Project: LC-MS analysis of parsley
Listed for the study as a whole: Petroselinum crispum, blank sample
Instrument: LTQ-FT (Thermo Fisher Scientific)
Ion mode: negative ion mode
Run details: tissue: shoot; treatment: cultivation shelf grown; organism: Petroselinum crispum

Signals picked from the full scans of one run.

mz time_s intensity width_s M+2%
690.9055 805 5.9e4 14 -
560.3255 805 5.9e4 50 -
481.1368 805 5.7e4 31 -
673.2263 805 5.2e4 54 -
675.7550 805 4.9e4 52 -
518.4665 805 4.4e4 29 -
610.5717 805 4.3e4 35 -
789.6032 805 4.0e4 14 -
483.0745 805 3.9e4 54 -
483.7239 805 3.8e4 37 -
559.4546 805 3.4e4 33 -
845.0849 805 3.2e4 29 -
1343.9034 805 3.2e4 56 -
383.1053 805 3.2e4 12 -
615.7962 805 3.1e4 54 -
671.9696 805 3.0e4 22 -
966.1313 805 2.9e4 52 -
480.1739 805 2.9e4 27 -
502.4824 805 2.7e4 14 -
564.7223 805 2.6e4 33 -
561.6374 805 2.5e4 50 -
383.1022 805 2.3e4 16 -
325.1357 805 2.3e4 16 -
516.2349 805 2.2e4 50 -
586.0838 805 2.2e4 18 -
503.1621 806 9.3e4 16 -
561.1993 806 5.7e4 54 -
381.1039 806 5.3e4 16 -
847.0747 806 4.7e4 46 -
614.1727 806 3.8e4 31 -
518.0932 806 3.0e4 33 -
613.6956 806 3.0e4 35 -
519.5894 806 2.8e4 52 -
843.1051 808 9.5e4 52 -
665.2153 808 8.9e4 14 -
383.1257 808 8.2e4 16 98
383.1116 808 7.0e4 20 -
383.1090 808 6.5e4 18 -
1120.6270 808 6.2e4 50 -
781.1880 808 3.7e4 27 -
651.0949 808 2.4e4 20 -
562.5154 808 2.3e4 52 -
605.1575 811 6.4e4 12 -
747.0952 811 5.9e4 54 -
993.2123 811 3.8e4 20 -
480.4943 811 3.4e4 50 -
373.1351 813 6.8e4 33 -
297.0827 813 6.0e4 16 -
614.1505 813 3.7e4 26 -
289.0330 813 3.5e4 20 -
1161.2666 813 2.7e4 22 -
629.1026 813 2.3e4 18 -
179.0556 815 9.9e4 6 -
1093.3093 815 6.4e4 12 19
1065.3388 815 3.1e4 14 -
723.2197 815 2.9e4 10 -
751.1918 817 9.2e4 14 -
409.0753 817 8.6e4 12 -
863.2895 817 5.3e4 14 -
981.2124 817 2.7e4 10 -
761.2835 817 2.1e4 8 -
439.0764 819 9.3e4 35 -
179.0558 819 8.6e4 14 -
179.0563 819 6.8e4 9 -
359.1196 819 5.4e4 10 -
746.2210 821 4.5e4 11 -
403.1094 821 4.4e4 11 32
634.1238 821 3.9e4 9 -
227.0774 821 3.7e4 15 -
329.0725 821 3.2e4 11 -
677.1551 821 2.9e4 7 -
251.0411 821 2.4e4 13 -
719.2020 821 2.1e4 9 -
491.1618 823 5.6e4 11 -
617.1334 823 4.6e4 9 -
385.1349 823 3.1e4 9 -
431.1044 823 3.1e4 15 -
439.0858 824 9.9e4 13 -
341.1088 824 9.3e4 15 -
269.0515 824 4.2e4 13 -
471.0757 824 2.2e4 7 -
383.0831 826 8.7e4 11 -
742.0680 826 6.4e4 13 -
391.1457 826 3.9e4 7 -
1084.1859 826 3.6e4 13 -
225.0618 826 3.4e4 16 -
403.1457 826 3.0e4 7 -
635.1443 826 2.9e4 7 -
223.0460 826 2.3e4 13 -
267.0722 826 2.3e4 7 -
419.1045 830 1.0e5 6 -
563.1829 830 7.7e4 7 -
371.0831 830 3.0e4 9 -
653.2145 830 2.9e4 6 -
519.1570 830 2.8e4 14 -
769.2004 830 2.4e4 9 -
841.2453 832 1.0e5 5 -
325.0411 832 9.5e4 5 -
482.1063 832 9.0e4 5 -
769.2240 832 6.5e4 9 -
985.2895 832 5.4e4 5 -
603.1776 832 5.4e4 7 -
690.9274 832 4.1e4 7 -
399.0776 832 3.5e4 9 -
547.1517 832 3.3e4 22 -
607.1727 832 3.2e4 7 -
1105.4646 832 2.9e4 16 -
1348.9415 832 2.9e4 15 -
449.3819 832 2.2e4 13 -
497.1145 834 1.2e5 7 -
796.2071 834 1.2e5 7 -
957.2567 834 1.1e5 5 -
519.2147 834 8.8e4 14 -
443.1040 834 8.8e4 7 -
964.8364 834 8.7e4 14 -
431.0863 834 8.1e4 7 -
516.9764 834 7.9e4 14 -
675.1629 834 7.3e4 5 -
1124.1281 834 6.4e4 14 -
690.9369 834 5.7e4 10 -
737.2344 834 5.5e4 9 -
133.0138 834 5.5e4 7 -
1122.3750 834 5.0e4 14 -
839.1721 834 4.1e4 14 -
789.6370 834 3.8e4 18 -
367.0514 834 3.5e4 9 -
191.0192 834 3.1e4 7 -
684.1401 834 3.1e4 5 -
481.7809 834 3.1e4 14 -
471.0990 834 2.9e4 9 -
482.4271 834 2.4e4 9 -
926.2563 835 1.2e5 9 -
644.1606 835 1.1e5 9 -
617.1201 835 1.1e5 9 -
950.2543 835 9.1e4 7 -
603.1412 835 7.0e4 9 -
397.0621 835 6.3e4 9 -
653.1387 835 5.9e4 9 -
552.7533 835 5.6e4 9 -
912.2763 835 5.3e4 9 -
1381.8394 835 4.2e4 22 -
1105.4842 835 3.8e4 17 -
918.2270 835 3.3e4 7 -
502.5038 835 3.2e4 18 -
1354.0191 835 3.2e4 13 -
425.1926 835 2.8e4 19 -
368.5052 835 2.5e4 14 -
345.4740 835 2.5e4 18 -
751.7783 835 2.5e4 14 -
777.1930 835 2.4e4 17 -
325.1520 835 2.3e4 14 -
633.1883 835 2.2e4 11 -
1118.8831 835 2.1e4 15 -
133.0139 837 6.1e4 9 -
602.1869 837 5.0e4 6 -
614.1826 837 4.5e4 7 -
679.2296 837 3.9e4 7 -
721.2029 837 3.7e4 6 -
552.7630 837 3.7e4 9 -
647.1670 837 3.0e4 11 -
648.1918 839 7.9e4 17 -
767.2450 839 5.9e4 7 -
440.0976 839 5.3e4 13 -
429.1247 839 4.1e4 13 -
637.2191 839 3.2e4 15 -
696.0955 839 2.5e4 10 -
725.2346 841 1.0e5 10 -
520.0644 841 2.2e4 10 -
731.1272 843 2.7e4 10 -
347.0020 845 2.9e4 16 -
364.0882 847 4.1e4 12 -
689.1175 847 4.0e4 12 -
304.9915 849 5.7e4 16 -
530.1724 849 2.2e4 10 -
476.1335 851 7.2e4 20 -
759.1233 855 3.2e4 12 -
374.9969 857 7.3e4 26 6
337.0411 859 7.5e4 20 -
621.0343 859 3.2e4 20 -
686.9846 861 3.7e4 15 -
510.1033 861 3.6e4 22 -
1029.1019 861 3.6e4 15 27
991.1458 861 2.9e4 13 -
1129.2354 863 3.5e4 20 13
891.0123 863 2.7e4 11 -
887.2515 866 4.0e4 24 -
225.0614 866 2.2e4 67 -
573.1671 868 8.3e4 20 -
445.1197 870 2.6e4 23 -
487.1302 870 2.3e4 29 -
267.0357 873 2.2e4 33 -
515.1250 877 7.2e4 16 -
309.0461 880 7.1e4 11 -
517.1407 880 5.9e4 18 -
304.9915 880 4.5e4 18 -
415.1454 882 2.1e4 31 -
362.9968 886 3.8e4 12 -
880.9669 892 3.4e4 44 -
993.1010 892 2.9e4 43 19
1105.2343 892 2.1e4 43 -
